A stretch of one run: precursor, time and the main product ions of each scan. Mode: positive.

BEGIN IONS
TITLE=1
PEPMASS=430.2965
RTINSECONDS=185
103.076 54
133.085 154
135.088 47
147.111 52
161.119 64
177.119 121
177.206 53
191.129 82
191.166 43
193.131 50
198.125 43
205.138 53
209.137 86
228.084 72
228.119 120
235.155 54
236.155 61
255.012 57
279.181 88
284.148 52
287.055 56
297.187 62
309.207 46
329.140 66
337.224 92
349.205 52
357.207 92
365.050 51
366.187 54
409.212 44
413.228 105
413.278 999
414.280 281
428.147 45
428.225 61
430.300 500
END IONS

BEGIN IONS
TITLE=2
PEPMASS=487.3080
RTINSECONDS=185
89.061 456
119.058 268
131.083 268
133.085 495
133.112 195
135.089 265
161.112 236
163.085 236
175.097 606
177.111 440
184.143 207
217.098 246
228.120 341
235.157 265
242.147 271
266.892 259
283.173 444
289.147 274
312.123 265
324.017 227
324.137 230
326.168 185
333.122 198
341.209 185
393.213 220
395.745 635
413.709 227
421.121 207
421.171 383
422.210 294
459.261 211
468.286 255
470.337 204
485.057 185
485.271 214
487.315 999
END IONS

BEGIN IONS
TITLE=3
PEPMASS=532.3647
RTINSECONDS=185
86.097 365
103.078 455
129.100 909
130.067 330
136.077 420
152.143 559
177.110 375
205.099 345
209.089 385
212.130 380
215.130 425
219.152 519
228.164 370
266.039 425
279.139 365
291.215 365
298.165 375
307.083 360
310.123 420
319.135 365
323.176 385
371.202 559
384.200 375
401.126 335
424.194 380
453.242 420
473.251 315
485.251 320
487.318 504
512.146 355
518.326 430
518.365 430
521.273 370
530.313 380
530.349 375
532.373 999
END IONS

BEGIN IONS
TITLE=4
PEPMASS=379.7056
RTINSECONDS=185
89.061 494
125.060 401
166.098 354
175.129 364
177.111 624
181.069 416
189.058 453
208.043 354
225.079 328
233.049 338
239.105 609
239.152 343
251.162 385
252.127 599
254.164 390
257.155 385
263.153 473
281.156 473
284.170 291
303.154 458
305.155 432
306.190 265
322.173 364
326.093 255
329.033 531
343.154 734
350.229 370
359.196 302
360.202 463
363.297 468
364.180 364
369.218 421
371.200 983
371.698 999
377.240 510
END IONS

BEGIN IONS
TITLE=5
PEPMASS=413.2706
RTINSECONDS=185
89.059 269
103.076 278
131.109 129
133.086 999
134.088 347
147.104 457
157.101 109
160.114 170
177.111 236
177.187 118
178.115 238
191.128 186
192.129 190
209.087 222
215.068 141
217.097 154
231.156 190
232.064 109
239.147 132
243.168 143
251.084 116
259.109 131
281.099 132
294.093 132
297.190 154
314.364 152
320.109 118
334.018 149
337.233 183
341.240 131
360.182 200
362.197 175
378.267 116
379.240 190
396.276 156
411.187 132
END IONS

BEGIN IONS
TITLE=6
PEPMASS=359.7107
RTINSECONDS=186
89.061 999
106.064 74
111.072 79
131.069 91
133.087 555
134.089 181
156.065 72
166.090 239
173.069 96
177.112 254
178.113 89
187.109 93
199.174 183
210.117 161
215.058 79
221.138 128
232.130 176
244.131 73
245.183 106
266.094 96
283.176 76
296.188 133
303.140 92
309.191 93
337.169 84
337.660 92
340.207 93
340.714 206
341.077 71
341.158 84
341.709 107
351.201 297
351.662 97
353.198 92
END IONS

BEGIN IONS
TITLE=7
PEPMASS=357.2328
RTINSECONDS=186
89.058 450
90.063 335
133.086 993
134.090 190
147.070 137
154.061 176
166.086 229
177.110 525
178.117 131
185.121 174
186.083 192
188.104 235
189.032 147
202.136 157
208.061 135
220.937 180
221.130 261
225.106 168
227.103 233
232.129 321
243.149 237
249.173 141
259.184 219
260.087 198
272.161 229
293.083 135
293.173 157
295.097 153
309.192 206
321.126 153
337.167 249
340.210 999
340.714 296
348.723 593
349.221 200
351.202 276
END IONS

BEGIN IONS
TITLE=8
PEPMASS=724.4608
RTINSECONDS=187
133.087 65
166.010 44
175.066 42
177.113 52
197.095 48
199.077 61
200.138 51
219.128 60
226.121 51
253.113 42
279.102 56
284.126 45
297.688 72
302.087 68
336.161 44
359.175 48
364.189 47
375.183 47
382.162 51
453.697 49
459.281 43
459.317 60
508.322 53
509.196 54
522.267 53
528.786 49
601.551 65
679.393 80
680.421 63
695.830 55
699.270 47
720.567 68
720.838 56
721.419 51
722.144 50
724.469 999
END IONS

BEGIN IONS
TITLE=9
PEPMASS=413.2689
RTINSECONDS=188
87.046 106
97.064 89
102.053 93
103.077 81
133.086 240
147.104 98
161.123 93
164.100 107
191.126 120
192.128 94
203.132 106
210.075 98
217.098 88
221.138 79
226.109 308
227.057 88
228.120 999
235.945 80
239.149 97
245.070 213
263.146 117
270.176 80
284.188 109
313.092 91
333.176 120
337.208 81
350.217 90
377.661 96
379.170 119
380.221 150
395.196 97
398.248 109
406.252 91
411.157 118
411.264 113
413.269 310
END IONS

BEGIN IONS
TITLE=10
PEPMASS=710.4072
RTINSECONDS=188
81.069 71
89.059 114
103.038 89
142.941 98
148.063 66
163.099 79
169.076 63
175.096 81
177.116 103
195.099 70
204.124 87
227.104 116
265.136 113
303.149 64
341.148 115
383.168 97
427.275 83
438.043 74
451.238 81
456.214 162
480.260 93
486.077 96
486.258 83
504.069 85
507.759 89
518.204 78
521.217 68
533.193 66
549.789 86
584.942 66
592.857 105
663.843 67
673.557 85
693.395 184
708.470 72
710.412 999
END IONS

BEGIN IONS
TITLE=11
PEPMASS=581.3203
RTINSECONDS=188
89.061 379
120.080 401
133.081 299
169.071 434
177.109 306
192.114 310
202.089 295
238.092 354
269.118 303
295.159 306
310.240 277
312.225 525
341.174 288
375.178 284
390.117 332
393.150 303
393.188 656
395.198 354
403.251 281
440.233 277
454.276 350
463.180 281
476.234 321
489.305 314
489.736 303
493.238 449
549.234 299
554.250 303
561.348 361
567.418 361
578.382 999
578.767 335
579.022 383
579.073 416
579.264 467
579.377 561
END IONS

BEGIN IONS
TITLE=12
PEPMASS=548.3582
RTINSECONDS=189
89.060 25
131.076 36
133.086 132
166.132 25
177.113 96
191.130 29
219.131 29
221.134 51
228.122 23
239.087 26
247.096 27
265.167 29
277.153 33
279.176 24
288.131 23
295.140 25
323.114 29
341.226 27
359.109 45
367.234 32
388.215 33
433.215 27
435.181 23
439.266 27
452.307 26
455.292 33
461.260 31
513.327 45
516.238 28
531.339 432
532.339 57
532.518 36
533.348 25
545.299 23
546.348 31
548.363 999
END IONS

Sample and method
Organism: Homo sapiens
Instrument: maXis
Preparation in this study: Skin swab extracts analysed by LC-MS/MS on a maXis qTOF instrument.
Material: skin swab extract
Dataset: skin swabs
